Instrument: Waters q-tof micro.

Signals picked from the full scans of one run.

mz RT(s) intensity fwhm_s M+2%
102.128 153 2.3e3 16 -
822.482 158 6.4e3 3 23
376.299 162 1.4e3 4 -
303.306 163 4.2e3 3 -
338.343 163 1.6e5 3 3
321.316 163 1.5e4 3 -
304.308 163 1.6e3 3 -
240.233 163 1.4e3 3 -
675.678 163 1.7e4 2 12
360.325 163 1.3e4 3 5
312.326 163 1.7e3 2 -
361.323 164 1.7e3 1 -
408.381 166 1.5e3 4 -
438.504 169 2.4e3 3 -
517.348 180 1.4e3 1 -
452.519 187 2.3e3 2 -
366.371 202 2.6e3 3 -
340.358 203 2.7e3 2 -
466.530 205 2.0e3 1 -
466.536 205 2.2e3 3 -
436.415 206 2.6e3 2 -
537.355 211 2.7e3 3 -
480.549 223 2.2e3 2 -
612.558 223 1.7e3 1 -
1199.778 237 6.9e3 3 -
823.514 237 1.5e3 3 -
1194.821 237 4.6e4 2 36
823.505 237 1.5e3 3 -
623.389 240 2.0e3 2 -
495.579 241 1.6e3 1 -
494.565 242 3.0e3 2 -
607.392 245 1.8e3 2 -
605.313 246 1.9e3 2 -
708.265 247 5.3e3 3 49
644.491 249 3.1e3 2 -
631.499 249 1.9e3 2 -
586.439 249 6.7e3 3 9
565.387 249 1.9e3 3 -
624.390 249 1.6e3 3 -
586.446 250 1.9e3 1 -
